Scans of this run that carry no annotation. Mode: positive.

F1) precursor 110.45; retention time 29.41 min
strong (>30%): 57.9335 59.9294
medium (5-30%): 55.9337 58.0640 59.0718 62.9276 71.9271 71.9294 72.9355 80.9723 98.9610
weak (<5%): 64.9244 64.9267 81.9365

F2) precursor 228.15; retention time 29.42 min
strong (>30%): 55.0531 57.0681 67.0535 77.0369 81.0670 91.0507 93.0671 93.0698 105.0661 105.0689 119.0834 121.1003 131.0835 143.0831

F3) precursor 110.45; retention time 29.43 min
strong (>30%): 57.9335 59.9294
medium (5-30%): 55.9347 58.0640 59.0718 62.9276 71.9283 72.9355 80.9723 98.9596
weak (<5%): 64.9255 81.9365 83.9361 89.9382

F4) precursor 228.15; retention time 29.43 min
strong (>30%): 55.0531 57.0681 77.0344 77.0369 79.0522 81.0683 91.0520 93.0685 95.0837 105.0675 107.0845 119.0834 119.0864 121.1003

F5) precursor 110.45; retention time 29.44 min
strong (>30%): 57.9335 59.9294
medium (5-30%): 55.9337 58.0640 59.0707 62.9276 71.9283 72.9355 80.9723 98.9610
weak (<5%): 64.9255 77.0369 81.9365 83.9348

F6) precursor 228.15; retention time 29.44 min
strong (>30%): 55.0520 55.0541 57.0681 67.0524 77.0369 79.0547 81.0683 91.0520 93.0671 93.0698 105.0661 105.0689 119.0818 133.0988

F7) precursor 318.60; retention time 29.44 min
strong (>30%): 109.0987 145.1003 152.0578 152.0630 153.0652 153.0704 215.0234 233.0341 251.0391 251.0435 311.2863 311.2962 312.3547 312.3647

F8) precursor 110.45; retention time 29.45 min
strong (>30%): 57.9335 59.9294
medium (5-30%): 55.9337 58.0640 59.0707 62.9276 71.9283 72.9355 80.9723 98.9610
weak (<5%): 64.9267 67.9335 77.0356 83.9348

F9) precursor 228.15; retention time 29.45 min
strong (>30%): 55.0520 57.0681 67.0524 77.0369 79.0535 81.0670 91.0520 93.0671 105.0675 119.0818 119.0849 121.0987 133.0988 145.0986

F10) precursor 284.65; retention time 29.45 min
strong (>30%): 55.0520 55.0552 57.0681 57.0702 60.0784 69.0676 69.0699 81.0683 83.0829 95.0824 97.0970 133.0616 145.0986 279.0926

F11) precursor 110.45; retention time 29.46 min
strong (>30%): 57.9336 59.9295
medium (5-30%): 55.9326 58.0640 59.0718 62.9276 64.9256 71.9271 72.9355 80.9736
weak (<5%): 77.0381 81.9365 83.9361 98.9597

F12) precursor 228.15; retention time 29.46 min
strong (>30%): 55.0531 57.0691 77.0381 79.0522 79.0535 81.0683 91.0534 93.0672 105.0661 105.0704 119.0819 119.0849 133.0972 145.0987

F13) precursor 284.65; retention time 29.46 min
strong (>30%): 55.0542 57.0691 69.0676 81.0696 97.0999 105.0676 107.0817 119.0834 121.0988 167.0852 282.2113 282.2161 282.2278 282.2750

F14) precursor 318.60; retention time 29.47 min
strong (>30%): 312.3623
medium (5-30%): 57.0681 60.0784 60.0806 107.0846 127.0533 215.0235 311.2864 311.2938 313.3481 313.3531 313.3606 313.3655 313.3705

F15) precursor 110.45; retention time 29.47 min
strong (>30%): 57.9336 59.9295
medium (5-30%): 55.9337 58.0640 59.0718 59.0739 62.9276 71.9283 72.9343 72.9367 80.9723 98.9611
weak (<5%): 64.9267 77.0381

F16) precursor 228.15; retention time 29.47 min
strong (>30%): 55.0531 57.0681 67.0535 77.0369 81.0671 91.0494 91.0521 93.0672 105.0661 105.0690 107.0831 119.0834 121.0988 129.0662

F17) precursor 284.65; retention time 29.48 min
strong (>30%): 55.0521 57.0670 57.0691 69.0688 81.0683 95.0838 105.0661 107.0831 119.0819 133.0632 137.0555 159.1127 167.0852 257.0606

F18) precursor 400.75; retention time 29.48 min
strong (>30%): 311.2914 311.2963
medium (5-30%): 57.0691 311.3087 312.2829 312.2953 312.3028 345.7066 346.7175 348.7045 348.7150 350.7076 350.7129 350.7181

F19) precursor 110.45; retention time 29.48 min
strong (>30%): 57.9335 59.9294
medium (5-30%): 55.9337 58.0640 59.0718 62.9287 71.9283 72.9367 80.9723 98.9596
weak (<5%): 64.9255 77.0381 83.9373 89.9382

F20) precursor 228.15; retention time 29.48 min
strong (>30%): 55.0531 57.0691 77.0369 79.0547 91.0520 93.0685 105.0675 105.0718 107.0831 119.0818 131.0851 143.0865 212.0487 212.0548

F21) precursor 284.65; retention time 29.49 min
strong (>30%): 57.0681 57.0712 69.0687 95.0865 107.0845 121.0987 133.0988 167.0815 167.0851 178.0758 183.1129 195.0749 202.8710 282.2206

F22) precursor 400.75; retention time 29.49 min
strong (>30%): 311.2937
medium (5-30%): 69.0687 109.1002 121.1003 312.2878 312.2927 312.2977 312.3026 312.3076 348.7096 348.7174 350.7101 398.2202 399.2266

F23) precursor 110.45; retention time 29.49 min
strong (>30%): 57.9335 59.9294
medium (5-30%): 55.9326 58.0640 59.0718 62.9276 64.9255 71.9283 72.9355 83.9361 98.9596
weak (<5%): 67.9335 77.0369 81.9365

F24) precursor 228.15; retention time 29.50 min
strong (>30%): 55.0520 55.0541 57.0681 67.0535 77.0369 79.0522 81.0683 91.0534 93.0685 105.0675 105.0704 109.0108 119.0834 212.0508

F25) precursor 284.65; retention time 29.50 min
strong (>30%): 57.0681 69.0687 81.0670 95.0824 105.0689 119.0834 167.0815 167.0851 178.0739 195.0749 195.0808 223.0724 223.0766 257.0605

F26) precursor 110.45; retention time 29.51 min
strong (>30%): 57.9336 59.9294
medium (5-30%): 55.9337 58.0640 59.0718 62.9287 71.9283 72.9355 98.9610
weak (<5%): 64.9255 67.9335 77.0357 83.9361 89.9382

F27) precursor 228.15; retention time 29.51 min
strong (>30%): 55.0531 57.0670 57.0691 67.0524 77.0357 79.0522 81.0683 91.0534 93.0671 105.0675 119.0834 133.0988 159.1145 212.0508

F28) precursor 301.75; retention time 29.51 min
strong (>30%): 57.0691 81.0645 105.0647 107.0831 109.0988 119.0819 119.0849 135.1148 143.0831 145.0986 147.1146 159.1145 185.0922 298.3479

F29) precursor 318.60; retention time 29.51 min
strong (>30%): 312.3647
medium (5-30%): 60.0795 313.3630
weak (<5%): 57.0681 313.3406 313.3456 314.3653

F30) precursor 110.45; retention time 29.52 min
strong (>30%): 57.9336 59.9294
medium (5-30%): 55.9326 58.0640 59.0718 62.9276 71.9283 72.9355 98.9596
weak (<5%): 64.9255 77.0369 81.9365 83.9348 89.9382

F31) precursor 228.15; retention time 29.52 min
strong (>30%): 55.0521 57.0670 57.0691 77.0369 79.0522 91.0534 93.0685 105.0675 111.0415 119.0819 119.0849 133.0972 212.0488 212.0529

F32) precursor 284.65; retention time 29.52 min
strong (>30%): 57.0670 57.0691 60.0784 67.0547 81.0671 95.0851 109.0973 119.0865 134.0919 161.0933 178.0721 257.0583 282.2207 282.2254

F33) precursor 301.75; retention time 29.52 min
strong (>30%): 57.0691 69.0688 91.0520 95.0824 109.0958 119.0819 119.0849 157.0950 157.1003 171.1142 286.2159 298.3382 298.3430 298.3528

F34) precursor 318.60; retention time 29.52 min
strong (>30%): 312.3623
medium (5-30%): 60.0795 313.3531 313.3630
weak (<5%): 57.0691 314.3678

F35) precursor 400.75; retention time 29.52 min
strong (>30%): 311.2863 311.2938 311.3012
medium (5-30%): 73.0458 109.0988 345.7014 345.7066 345.7144 348.7018 348.7097 348.7149 350.7128 374.2090 387.2145

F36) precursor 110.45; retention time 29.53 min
strong (>30%): 57.9336
medium (5-30%): 55.9337 58.0641 59.0708 59.9295 62.9277 71.9284 72.9356 98.9583 98.9611
weak (<5%): 64.9245 77.0370 81.9353 83.9374

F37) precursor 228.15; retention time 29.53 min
strong (>30%): 55.0532 57.0681 77.0357 77.0382 79.0536 81.0684 91.0508 93.0699 95.0838 105.0676 119.0805 119.0835 212.0470 212.0531

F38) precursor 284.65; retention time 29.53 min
strong (>30%): 67.0536 69.0665 93.0686 95.0838 105.0662 109.0989 119.0851 134.0953 143.0833 167.0836 195.0791 223.0748 282.2163 282.2257

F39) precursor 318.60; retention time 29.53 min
strong (>30%): 312.3651 312.3725 313.3633
medium (5-30%): 60.0796 313.3459
weak (<5%): 57.0692 313.3335 314.3657

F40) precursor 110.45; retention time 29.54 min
strong (>30%): 57.9336
medium (5-30%): 55.9337 58.0641 59.0718 59.9295 62.9277 64.9256 71.9284 72.9356 77.0357 77.0382 98.9597
weak (<5%): 79.0523 83.9362

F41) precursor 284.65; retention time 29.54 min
strong (>30%): 67.0536 81.0684 95.0825 95.0852 105.0691 107.0832 107.0861 115.9606 119.0835 121.0989 133.0957 167.0799 282.2116 282.2210

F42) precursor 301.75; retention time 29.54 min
strong (>30%): 105.0705 107.0832 109.0974 119.0851 121.0974 129.0663 145.0971 159.1128 169.0966 222.8652 298.3361 298.3434 298.3506 299.1951

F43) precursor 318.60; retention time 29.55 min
strong (>30%): 312.3626 312.3676 313.3633
medium (5-30%): 60.0796 313.3484
weak (<5%): 57.0692 313.3360 314.3657

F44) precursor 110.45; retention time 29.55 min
strong (>30%): 57.9336 59.9284
medium (5-30%): 55.9338 58.0641 59.0719 62.9277 64.9256 71.9284 72.9356 77.0370 98.9598
weak (<5%): 67.9336 81.9354 83.9375

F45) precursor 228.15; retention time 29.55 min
strong (>30%): 55.0532 57.0682 67.0525 77.0382 79.0524 81.0684 91.0522 93.0673 105.0677 107.0847 119.0836 143.0800 143.0834 212.0491

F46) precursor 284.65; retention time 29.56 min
strong (>30%): 57.0692 60.0785 67.0513 81.0684 95.0825 95.0853 107.0833 109.1004 119.0820 133.0974 135.0791 159.1165 167.0836 282.2188

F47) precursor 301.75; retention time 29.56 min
strong (>30%): 55.0542 81.0672 95.0853 105.0677 105.0706 107.0847 109.0975 133.0990 147.0791 147.1148 157.1005 298.3362 298.3435 298.3483

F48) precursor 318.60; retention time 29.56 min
strong (>30%): 312.3652 313.3635
medium (5-30%): 60.0807 312.3875 313.3535
weak (<5%): 57.0692 314.3658

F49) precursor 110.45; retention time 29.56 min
strong (>30%): 57.9336 59.9295
medium (5-30%): 55.9338 58.0641 59.0708 62.9277 71.9272 72.9356 77.0370 98.9598
weak (<5%): 61.9261 64.9256 67.9336 79.0524

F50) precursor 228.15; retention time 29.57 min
strong (>30%): 55.0532 55.0553 57.0682 77.0370 79.0548 91.0522 93.0659 93.0700 105.0677 105.0706 119.0836 129.0679 131.0838 145.0972

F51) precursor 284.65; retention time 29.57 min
strong (>30%): 55.0521 67.0548 69.0677 81.0672 81.0697 95.0853 109.1004 121.0990 133.0618 133.0990 145.0988 215.8872 282.2188 282.2235

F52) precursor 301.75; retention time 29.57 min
strong (>30%): 55.0521 91.0535 95.0825 105.0662 107.0833 109.0960 117.0699 135.1134 145.0988 157.1005 169.1040 187.1072 298.3411 298.3483

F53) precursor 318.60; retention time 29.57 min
strong (>30%): 312.3652 313.3635
medium (5-30%): 60.0796 313.3485
weak (<5%): 57.0692 313.3361 314.3658

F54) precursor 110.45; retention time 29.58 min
strong (>30%): 57.9336 59.9294
medium (5-30%): 55.9337 58.0640 59.0718 62.9276 64.9256 71.9283 72.9355 77.0381 98.9583
weak (<5%): 67.9347 81.9365 89.9382

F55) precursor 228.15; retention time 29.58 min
strong (>30%): 55.0531 67.0512 77.0369 79.0522 79.0547 81.0683 91.0521 93.0658 93.0685 105.0675 119.0819 119.0849 133.0989 143.0815

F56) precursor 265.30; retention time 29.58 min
strong (>30%): 55.0542 57.0691 105.0675 107.0846 129.0694 130.1562 131.0804 131.0852 157.1003 159.0791 159.1145 175.0854 256.2981 256.3026

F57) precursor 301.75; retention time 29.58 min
strong (>30%): 55.0531 105.0704 119.0819 119.0865 131.0852 133.0972 145.1020 157.1003 183.1111 183.1187 187.1089 298.3383 298.3431 299.1949

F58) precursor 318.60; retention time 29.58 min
strong (>30%): 312.3623 313.3630
medium (5-30%): 60.0806
weak (<5%): 57.0691 313.3506 314.3654

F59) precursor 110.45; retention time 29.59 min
strong (>30%): 57.9336 59.9294
medium (5-30%): 55.9337 58.0640 59.0718 62.9276 71.9283 72.9355 98.9597
weak (<5%): 64.9267 77.0369 81.9365 83.9361 89.9382

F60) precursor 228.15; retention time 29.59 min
strong (>30%): 55.0531 57.0681 67.0512 77.0357 77.0394 79.0535 81.0683 91.0521 93.0685 95.0824 105.0675 119.0819 133.0989 157.0968

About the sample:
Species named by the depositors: Water
Material: drinking water passive sampler extract
Method: in-house method, reversed-phase LC-HRMS
Keywords: Network
